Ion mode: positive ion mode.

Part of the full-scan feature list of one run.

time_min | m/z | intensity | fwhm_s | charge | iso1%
1.84 | 78.285 | 2.0e5 | 14 | - | -
1.84 | 221.065 | 1.9e5 | 27 | - | -
1.84 | 477.379 | 1.8e5 | 11 | - | -
1.84 | 815.693 | 1.8e5 | 33 | - | -
1.84 | 463.364 | 1.8e5 | 32 | - | -
1.84 | 297.217 | 1.7e5 | 33 | - | -
1.84 | 728.557 | 1.6e5 | 23 | - | -
1.84 | 477.084 | 1.2e5 | 29 | - | -
1.84 | 330.336 | 9.8e4 | 27 | - | -
1.84 | 605.550 | 9.0e4 | 27 | - | -
1.84 | 175.123 | 7.2e4 | 38 | - | -
1.84 | 311.232 | 7.2e4 | 27 | - | -
1.87 | 251.185 | 3.8e5 | 45 | 1 | 19
1.87 | 522.355 | 3.1e5 | 32 | 1 | 30
1.87 | 702.537 | 1.5e5 | 26 | - | -
1.87 | 192.138 | 1.2e5 | 38 | - | -
1.87 | 648.627 | 9.9e4 | 36 | - | -
1.87 | 841.647 | 8.0e4 | 24 | - | -
1.87 | 331.001 | 6.7e4 | 8 | - | -
1.89 | 296.131 | 2.5e5 | 41 | - | -
1.89 | 207.159 | 1.0e5 | 39 | - | -
1.89 | 432.280 | 8.6e4 | 32 | - | -
1.89 | 123.080 | 5.8e4 | 27 | - | -
1.92 | 277.199 | 8.3e4 | 30 | - | -
1.92 | 123.092 | 7.7e4 | 67 | - | -
1.92 | 295.211 | 5.8e4 | 17 | - | -
1.94 | 84.396 | 1.9e5 | 17 | - | -
1.94 | 787.664 | 1.8e5 | 39 | - | -
1.94 | 78.503 | 9.5e4 | 8 | - | -
1.97 | 239.127 | 1.1e5 | 45 | - | -
1.99 | 280.136 | 2.4e5 | 36 | - | -
1.99 | 476.306 | 9.3e4 | 26 | - | -
1.99 | 442.129 | 8.1e4 | 15 | - | -
1.99 | 211.169 | 7.9e4 | 39 | - | -
1.99 | 690.565 | 6.2e4 | 11 | - | -
2.02 | 237.169 | 1.7e5 | 35 | - | -
2.02 | 520.334 | 7.0e4 | 17 | - | -
2.02 | 288.289 | 6.2e4 | 9 | - | -
2.02 | 664.457 | 5.1e4 | 11 | - | -
2.04 | 229.199 | 1.3e5 | 35 | - | -
2.04 | 123.100 | 7.9e4 | 68 | - | -
2.04 | 269.099 | 7.1e4 | 11 | - | -
2.04 | 209.153 | 5.7e4 | 9 | - | -
2.04 | 246.243 | 4.4e4 | 11 | - | -
2.07 | 352.132 | 2.1e5 | 29 | - | -
2.07 | 217.107 | 1.5e5 | 50 | - | -
2.07 | 163.133 | 1.5e5 | 47 | - | -
2.07 | 309.126 | 9.1e4 | 21 | - | -
2.07 | 91.054 | 9.1e4 | 61 | - | -
2.07 | 725.557 | 7.1e4 | 21 | - | -
2.07 | 230.211 | 6.5e4 | 11 | - | -
2.09 | 216.196 | 1.1e5 | 39 | - | -
2.09 | 972.732 | 1.1e5 | 24 | - | -
2.09 | 733.586 | 6.6e4 | 15 | - | -
2.09 | 272.150 | 5.4e4 | 9 | - | -
2.12 | 269.185 | 1.2e5 | 44 | - | -
2.12 | 228.123 | 6.3e4 | 30 | - | -
2.14 | 198.185 | 1.3e5 | 20 | - | -
2.14 | 357.087 | 1.2e5 | 44 | - | -
2.14 | 214.180 | 7.6e4 | 17 | - | -
2.14 | 816.700 | 6.7e4 | 21 | - | -
2.17 | 467.119 | 1.6e5 | 61 | - | -
2.17 | 257.113 | 1.3e5 | 11 | - | -
2.17 | 388.253 | 1.2e5 | 29 | - | -
2.17 | 225.196 | 1.2e5 | 17 | - | -
2.17 | 180.102 | 1.1e5 | 36 | - | -
2.17 | 469.119 | 8.5e4 | 18 | - | -
2.17 | 200.164 | 7.6e4 | 26 | - | -
2.17 | 312.114 | 7.4e4 | 38 | - | -
2.17 | 156.138 | 6.1e4 | 17 | - | -
2.19 | 212.164 | 2.5e5 | 18 | - | -
2.19 | 221.170 | 2.2e5 | 21 | - | -
2.19 | 193.143 | 1.5e5 | 35 | - | -
2.19 | 344.227 | 1.2e5 | 26 | - | -
2.19 | 783.604 | 7.6e4 | 20 | - | -
2.19 | 75.055 | 7.5e4 | 65 | - | -
2.19 | 300.289 | 7.2e4 | 18 | - | -
2.19 | 125.090 | 6.6e4 | 38 | - | -
2.19 | 174.112 | 6.6e4 | 42 | - | -
2.22 | 274.274 | 1.5e5 | 73 | - | -
2.22 | 583.226 | 1.5e5 | 26 | - | -
2.22 | 230.175 | 1.5e5 | 18 | - | -
2.22 | 302.243 | 1.4e5 | 26 | - | -
2.22 | 517.168 | 1.3e5 | 17 | - | -
2.22 | 221.671 | 1.1e5 | 23 | - | -
2.22 | 148.061 | 1.1e5 | 32 | - | -
2.22 | 213.051 | 9.1e4 | 24 | - | -
2.22 | 193.134 | 9.1e4 | 20 | - | -
2.22 | 343.295 | 8.3e4 | 12 | - | -
2.22 | 239.175 | 8.0e4 | 15 | - | -
2.22 | 239.212 | 7.3e4 | 8 | - | -
2.22 | 283.175 | 6.5e4 | 21 | - | -
2.22 | 441.332 | 5.5e4 | 18 | - | -
2.25 | 218.066 | 2.7e5 | 23 | - | -
2.25 | 499.145 | 1.7e5 | 18 | - | -
2.25 | 505.097 | 9.8e4 | 26 | - | -
2.25 | 219.113 | 7.0e4 | 14 | - | -
2.25 | 313.175 | 6.7e4 | 61 | - | -
2.25 | 111.055 | 5.9e4 | 8 | - | -
2.27 | 276.071 | 1.0e5 | 51 | - | -
